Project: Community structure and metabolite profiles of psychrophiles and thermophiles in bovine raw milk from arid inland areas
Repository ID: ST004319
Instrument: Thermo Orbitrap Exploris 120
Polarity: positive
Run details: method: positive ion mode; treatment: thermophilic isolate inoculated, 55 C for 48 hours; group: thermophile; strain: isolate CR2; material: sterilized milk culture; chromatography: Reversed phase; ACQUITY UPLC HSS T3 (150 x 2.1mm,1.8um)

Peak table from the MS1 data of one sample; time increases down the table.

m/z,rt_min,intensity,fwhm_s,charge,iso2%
544.350,3.61,8.3e4,10,-,-
281.940,3.61,6.9e4,11,-,-
315.204,3.62,5.0e5,2,2,-
548.877,3.62,2.5e5,11,1,-
388.255,3.62,1.6e5,4,-,-
305.534,3.62,9.8e4,9,3,-
275.526,3.62,1.0e5,4,3,-
342.119,3.62,6.6e4,3,-,-
344.228,3.62,6.4e4,7,-,-
285.189,3.62,6.3e4,3,-,-
178.050,3.63,2.5e5,3,-,-
894.570,3.63,6.1e4,4,1,-
882.569,3.63,4.4e5,5,1,19
365.919,3.63,3.3e5,10,-,-
298.861,3.63,2.2e5,3,3,-
526.154,3.63,1.4e5,3,1,-
384.917,3.63,1.4e5,6,-,-
223.488,3.63,1.4e5,6,3,-
196.061,3.63,8.8e4,3,-,-
521.198,3.63,8.1e4,2,1,-
274.942,3.64,3.9e5,9,-,-
635.367,3.64,1.3e5,3,1,35
412.033,3.64,7.5e4,3,-,-
548.375,3.64,3.3e5,12,1,-
288.689,3.64,3.1e5,7,-,-
447.788,3.64,1.3e5,4,2,-
757.219,3.64,7.6e4,2,1,-
377.146,3.65,1.3e5,2,1,-
479.308,3.65,6.0e4,7,-,-
366.253,3.65,2.4e5,11,3,-
288.939,3.65,2.0e5,8,-,-
319.540,3.65,1.9e5,8,3,-
209.154,3.65,1.2e5,3,-,-
274.187,3.65,1.1e5,3,-,-
208.812,3.65,7.1e4,3,3,-
365.247,3.65,5.9e4,10,-,-
274.691,3.66,5.5e5,11,-,-
384.582,3.66,1.8e5,8,-,-
293.191,3.66,1.6e5,2,2,-
576.370,3.66,1.2e5,9,1,-
274.438,3.66,6.6e4,5,-,-
111.020,3.67,5.2e5,11,-,-
289.190,3.67,8.9e4,9,-,-
245.186,3.67,7.7e4,3,-,-
338.204,3.67,8.5e4,3,-,-
463.801,3.68,4.9e5,4,2,-
299.695,3.68,2.7e5,8,-,-
598.383,3.68,1.5e5,10,2,-
555.364,3.68,1.4e5,2,1,-
371.197,3.68,7.9e4,2,-,-
215.126,3.68,2.4e5,9,-,-
299.946,3.68,2.1e5,8,2,-
399.258,3.68,1.5e5,8,-,-
318.869,3.68,6.2e4,3,-,-
360.239,3.69,3.0e5,3,1,-
169.076,3.69,1.5e5,3,-,-
337.218,3.69,1.2e5,2,2,-
245.136,3.69,1.1e5,6,-,-
576.871,3.69,6.7e4,10,-,-
160.076,3.70,6.5e4,3,-,-
310.702,3.70,9.3e4,7,-,-
561.365,3.70,8.8e4,8,1,-
374.579,3.71,3.4e5,6,3,-
223.154,3.71,1.9e5,6,-,-
491.797,3.71,1.6e5,3,2,-
446.239,3.71,1.2e5,2,1,-
399.592,3.71,1.2e5,6,3,-
328.200,3.71,3.2e5,3,3,-
267.181,3.71,2.5e5,4,-,-
248.222,3.71,1.4e5,2,-,-
310.952,3.71,6.0e4,7,-,-
289.163,3.72,1.4e5,4,-,-
281.186,3.72,4.7e5,6,2,-
281.437,3.72,3.2e5,7,-,-
643.417,3.72,1.5e5,3,1,-
335.103,3.72,6.9e4,3,-,-
130.159,3.72,1.7e5,17,-,-
292.945,3.72,1.0e5,4,-,-
365.212,3.72,7.1e4,4,2,-
358.223,3.72,6.4e4,3,-,-
330.555,3.73,2.4e5,3,2,-
587.138,3.73,2.5e5,3,1,-
432.281,3.73,2.1e5,4,1,-
561.866,3.73,6.0e4,7,-,-
389.923,3.75,1.9e5,8,3,-
284.186,3.75,5.2e5,3,2,-
111.020,3.75,5.0e5,2,-,-
567.365,3.75,5.0e5,3,1,8
603.341,3.75,2.4e5,2,1,37
625.177,3.76,4.3e5,3,1,8
178.086,3.76,8.4e4,3,-,-
238.662,3.76,5.9e4,10,-,-
350.207,3.76,4.1e5,3,2,-
699.407,3.76,1.4e5,3,1,-
605.893,3.76,6.6e4,11,-,-
303.199,3.77,1.7e5,13,-,-
356.207,3.77,1.5e5,3,2,-
711.406,3.77,1.2e5,3,1,-
389.589,3.77,4.1e5,11,-,-
332.200,3.77,1.4e5,3,3,-
372.220,3.78,3.2e5,3,2,-
303.450,3.78,1.4e5,10,-,-
497.797,3.78,8.3e4,2,2,-
291.194,3.78,6.9e4,2,-,-
743.433,3.79,1.1e5,3,-,-
403.930,3.79,1.1e5,9,3,-
605.391,3.79,9.5e4,11,1,-
342.876,3.80,4.8e5,4,3,-
416.229,3.80,3.6e5,4,1,-
513.810,3.80,2.1e5,6,2,-
154.042,3.80,9.9e4,3,-,-
317.447,3.81,7.4e4,6,-,-
303.701,3.81,6.8e4,4,-,-
278.204,3.81,6.0e4,1,-,-
595.167,3.82,5.3e5,3,1,6
480.223,3.82,1.4e5,2,1,-
476.307,3.82,2.1e5,4,1,-
328.454,3.82,1.3e5,8,-,-
317.197,3.82,8.3e4,7,-,-
655.399,3.83,6.5e4,8,-,-
328.202,3.83,2.5e5,4,3,-
111.117,3.83,1.7e5,2,-,-
357.551,3.83,1.3e5,3,3,-
498.804,3.84,5.5e5,3,2,-
535.823,3.84,6.4e4,4,2,-
183.092,3.84,8.8e4,2,-,-
996.602,3.84,7.1e4,3,1,27
437.268,3.85,6.4e4,6,-,-
395.124,3.85,6.0e4,2,1,-
460.255,3.86,2.4e5,4,1,-
328.705,3.86,6.0e4,5,-,-
647.159,3.87,8.7e4,2,1,-
320.700,3.88,1.7e5,8,-,-
427.265,3.88,6.3e4,10,-,-
579.172,3.88,5.4e5,3,1,6
237.170,3.88,1.4e5,6,1,-
170.118,3.89,1.1e5,3,-,-
640.393,3.89,7.4e4,7,2,-
210.110,3.89,6.1e4,2,-,-
520.333,3.89,2.0e5,3,1,-
212.119,3.89,1.6e5,2,1,-
347.547,3.89,1.1e5,4,3,-
321.202,3.89,6.3e4,7,-,-
427.599,3.89,6.3e4,7,-,-
259.152,3.90,2.1e5,7,1,-
367.129,3.90,1.1e5,2,1,-
372.220,3.91,4.1e5,3,2,-
743.433,3.91,6.4e4,6,-,-
178.086,3.91,5.7e4,3,-,-
320.951,3.91,1.2e5,9,-,-
117.091,3.92,3.7e5,3,1,-
595.167,3.92,4.4e5,3,1,10
166.144,3.92,1.0e5,3,-,-
631.164,3.93,1.0e5,2,1,-
227.128,3.93,6.6e4,4,-,-
518.346,3.93,5.8e4,3,2,-
345.899,3.94,1.1e5,3,3,-
564.359,3.94,1.3e5,3,1,-
350.207,3.94,9.0e4,2,2,-
394.233,3.94,8.6e4,3,2,-
178.050,3.96,4.2e5,2,1,-
460.255,3.96,7.9e4,2,1,-
210.185,3.96,7.8e4,2,-,-
455.095,3.96,7.6e4,3,-,-
196.061,3.96,6.2e4,3,-,-
264.533,3.96,5.9e4,2,-,-
625.177,3.98,1.6e5,2,1,-
380.886,3.98,1.3e5,3,3,-
655.187,3.98,1.2e5,3,1,-
608.386,3.99,1.1e5,3,1,-
281.196,4.00,1.1e5,5,1,-
166.050,4.00,1.1e5,2,-,-
194.045,4.00,8.1e4,2,-,-
410.106,4.00,7.3e4,2,-,-
428.228,4.00,6.0e4,3,-,-
308.877,4.01,8.5e4,4,3,-
485.106,4.01,1.0e5,2,1,-
303.178,4.01,7.5e4,5,-,-
279.539,4.02,9.8e4,2,2,-
801.224,4.02,5.7e4,2,1,-
652.412,4.02,6.9e4,2,1,-
298.090,4.03,2.6e5,3,1,-
258.098,4.03,1.0e5,3,-,-
189.128,4.03,6.3e4,3,-,-
323.723,4.04,2.1e5,20,-,-
379.228,4.04,1.0e5,3,-,-
259.152,4.05,1.9e5,5,1,-
210.186,4.05,1.1e5,2,-,-
102.034,4.05,2.5e5,23,-,-
376.757,4.05,2.1e5,3,2,-
460.255,4.05,1.9e5,2,1,-
579.172,4.05,6.8e4,2,1,-
237.170,4.06,2.9e5,5,1,-
181.101,4.07,1.1e5,2,-,-
323.974,4.07,9.2e4,16,-,-
645.938,4.07,6.7e4,16,1,-
639.192,4.08,1.8e5,2,1,-
577.156,4.08,1.1e5,3,1,-
430.961,4.08,1.0e5,16,-,-
354.744,4.08,7.6e4,2,2,-
609.182,4.09,1.4e5,2,-,-
315.615,4.09,7.5e4,10,-,-
207.138,4.09,7.1e4,3,-,-
334.981,4.10,1.6e5,15,-,-
259.180,4.10,1.5e5,19,-,-
379.250,4.10,6.5e4,2,2,-
173.117,4.10,6.5e4,5,-,-
155.107,4.10,1.2e5,4,-,-
109.101,4.10,9.3e4,5,-,-
567.364,4.11,9.6e4,3,1,-
603.341,4.11,7.2e4,3,1,36
259.381,4.11,6.7e4,9,-,-
324.822,4.11,5.7e4,8,-,-
173.079,4.11,7.3e4,35,-,-
315.816,4.11,6.7e4,11,-,-
251.176,4.11,6.5e4,5,-,-
137.060,4.12,9.5e4,3,-,-
284.186,4.12,7.0e4,5,2,-
185.115,4.12,7.2e4,15,-,-
217.070,4.12,1.0e5,16,-,-
401.263,4.12,6.3e4,3,2,-
460.312,4.12,6.0e4,12,-,-
195.088,4.13,2.8e5,21,-,-
153.077,4.13,1.1e5,22,-,-
352.232,4.13,6.3e4,12,-,-
334.479,4.14,3.5e5,21,-,-
323.473,4.14,2.3e5,22,-,-
362.987,4.14,1.5e5,17,-,-
429.236,4.14,1.4e5,2,2,-
182.191,4.14,4.4e5,5,-,-
258.980,4.14,1.9e5,20,-,-
238.121,4.14,1.7e5,2,-,-
483.648,4.14,6.4e4,11,-,-
469.328,4.15,1.3e5,2,1,-
268.186,4.15,1.2e5,17,-,-
267.986,4.15,2.3e5,21,-,-
423.276,4.15,7.3e4,2,2,-
345.737,4.16,6.5e4,10,-,-
334.730,4.17,3.0e5,21,-,-
405.229,4.17,1.7e5,3,1,-
398.150,4.17,1.1e5,2,1,-
431.296,4.17,8.0e4,13,-,-
281.196,4.17,6.3e4,4,-,-
445.971,4.17,1.8e5,20,-,-
668.954,4.17,1.1e5,20,-,-
321.223,4.17,9.9e4,5,2,-
540.030,4.17,6.6e4,11,-,-
395.291,4.18,1.5e5,3,1,-
363.238,4.18,1.3e5,14,-,-
290.591,4.18,1.0e5,17,-,-
445.289,4.18,8.0e4,2,-,-
667.951,4.19,2.7e5,20,2,-
220.170,4.19,1.2e5,2,1,-
290.792,4.19,1.0e5,6,-,-
351.981,4.19,8.8e4,14,-,-
209.154,4.19,6.3e4,6,-,-
467.302,4.19,9.2e4,2,2,-
324.621,4.19,9.2e4,23,-,-
724.967,4.20,9.0e4,12,2,-
241.204,4.20,6.8e4,2,2,-
528.772,4.20,6.6e4,2,2,-
526.294,4.20,6.0e4,2,2,-
347.428,4.20,5.9e4,7,-,-
227.165,4.20,5.8e4,2,-,-
267.785,4.21,2.7e5,22,-,-
445.637,4.21,2.4e5,20,-,-
493.135,4.21,1.6e5,2,1,-
228.232,4.21,1.1e5,2,-,-
578.406,4.21,8.4e4,2,1,-
276.590,4.21,7.1e4,9,-,-
771.214,4.21,1.2e5,2,1,15
463.124,4.22,9.0e4,2,1,-
489.315,4.22,6.6e4,3,-,-
273.168,4.23,3.4e5,5,1,-
251.186,4.23,1.9e5,5,-,-
446.306,4.23,9.4e4,14,-,-
345.486,4.23,8.6e4,14,-,-
211.170,4.23,6.1e4,2,-,-
339.108,4.23,5.9e4,2,-,-
125.096,4.23,5.9e4,4,-,-
300.278,4.23,5.7e5,2,2,-
469.328,4.23,3.0e5,2,1,-
200.521,4.23,2.9e5,3,3,-
244.215,4.23,1.8e5,2,2,-
208.061,4.23,1.1e5,2,-,-
511.328,4.23,8.4e4,2,2,-
363.489,4.23,6.5e4,15,-,-
540.364,4.24,6.4e4,9,3,-
393.275,4.24,9.3e4,4,-,-
227.089,4.25,1.1e5,2,-,-
533.341,4.25,6.7e4,3,2,-
485.359,4.27,6.1e4,3,1,-
258.113,4.28,3.0e5,2,1,-
324.421,4.29,9.8e4,46,-,-
313.178,4.29,7.0e4,3,-,-
555.354,4.29,7.0e4,3,-,-
286.181,4.29,6.5e4,2,-,-
262.180,4.30,1.3e5,3,-,-
577.368,4.30,7.2e4,2,2,-
425.302,4.30,5.9e4,2,-,-
599.381,4.30,5.7e4,2,2,-
174.185,4.31,1.5e5,2,-,-
109.101,4.32,3.9e5,3,1,-
228.232,4.34,1.9e5,3,1,-
262.238,4.35,3.1e5,2,1,-
455.189,4.35,2.6e5,2,1,-
173.081,4.35,1.1e5,2,-,-
312.106,4.36,5.3e5,2,1,-
290.124,4.36,4.6e5,2,1,-
182.045,4.36,2.7e5,2,1,-
223.133,4.37,7.1e4,3,-,-
302.020,4.38,6.1e4,2,-,-
302.212,4.39,1.3e5,3,1,-
251.186,4.40,1.4e5,4,1,-
358.259,4.42,5.7e4,2,-,-
197.117,4.42,5.7e4,7,-,-
166.050,4.43,5.6e5,3,1,-
219.138,4.43,1.6e5,5,1,-
165.042,4.43,8.0e4,3,-,-
367.210,4.43,7.9e4,4,-,-
309.207,4.44,1.5e5,5,1,-
185.115,4.44,1.4e5,5,-,-
163.133,4.44,6.8e4,7,-,-
291.196,4.45,8.4e4,5,-,-
548.356,4.46,1.8e5,3,1,-
146.060,4.46,2.4e5,2,-,-
164.107,4.47,2.0e5,2,-,-
261.133,4.47,8.0e4,3,-,-
283.116,4.48,1.9e5,3,1,-
427.827,4.48,9.0e4,3,2,-
410.306,4.48,8.2e4,2,1,-
285.554,4.48,1.4e5,4,3,-
198.149,4.48,9.4e4,3,-,-
344.132,4.48,8.1e4,2,-,-
225.149,4.50,7.6e4,3,-,-
222.186,4.51,3.9e5,2,1,-
203.118,4.52,1.3e5,2,-,-
243.157,4.53,9.9e4,4,-,-
359.139,4.54,6.2e4,2,-,-
447.332,4.54,1.1e5,3,2,-
331.210,4.54,9.2e4,4,1,-
265.189,4.54,6.2e4,2,-,-
309.228,4.55,1.1e5,4,-,-
562.372,4.56,4.0e5,4,1,6
162.092,4.56,8.1e4,3,-,-
314.139,4.57,7.1e4,3,1,-
207.124,4.60,4.7e5,5,1,-
183.078,4.60,3.3e5,3,1,-
155.047,4.60,5.7e4,3,-,-
182.154,4.61,6.5e4,5,-,-
412.322,4.62,1.8e5,2,1,-
257.081,4.63,2.1e5,4,1,-
292.202,4.64,5.7e4,2,-,-
233.079,4.64,6.7e4,2,-,-
326.121,4.66,4.7e5,3,1,-
304.140,4.66,4.7e5,2,1,-
219.175,4.66,4.5e5,2,1,7
196.061,4.66,2.6e5,3,1,-
243.157,4.66,1.9e5,2,1,-
515.155,4.66,9.1e4,3,1,-
263.186,4.66,7.1e4,3,-,-
285.168,4.66,6.6e4,4,-,-
406.202,4.67,1.3e5,3,-,-
290.269,4.67,6.6e4,2,-,-
238.121,4.68,2.9e5,2,1,-
260.103,4.68,9.8e4,2,-,-
405.119,4.68,6.5e4,2,-,-
394.311,4.69,7.1e4,2,1,-
383.146,4.69,6.4e4,3,-,-
509.145,4.69,5.8e4,3,-,-
423.138,4.70,1.0e5,3,1,-
236.230,4.70,9.6e4,2,2,-
294.898,4.70,8.3e4,5,-,-
471.453,4.70,8.3e4,2,1,-
576.388,4.71,5.5e5,2,1,7
286.238,4.71,5.1e5,3,2,-
571.469,4.71,1.3e5,3,1,-
598.368,4.71,6.9e4,2,1,-
511.308,4.71,1.1e5,2,1,-
174.092,4.71,9.0e4,3,-,-
178.123,4.71,8.6e4,3,-,-
212.165,4.72,3.0e5,3,1,-
230.175,4.72,1.2e5,3,1,-
252.158,4.72,1.0e5,3,-,-
187.065,4.72,6.3e4,7,-,-
519.409,4.72,6.8e4,4,2,-
264.157,4.73,1.4e5,3,-,-
242.175,4.73,8.1e4,3,-,-
264.225,4.73,1.2e5,2,2,-
358.148,4.73,1.0e5,3,-,-
347.231,4.74,1.6e5,2,-,-
325.249,4.74,8.4e4,2,1,-
340.231,4.74,5.9e4,3,-,-
371.101,4.75,9.2e4,2,-,-
202.217,4.75,3.2e5,2,1,-
279.205,4.75,8.5e4,3,-,-
257.223,4.75,7.3e4,2,-,-
290.269,4.77,2.9e5,3,1,-
329.102,4.77,2.1e5,2,1,-
491.156,4.77,1.4e5,2,1,-
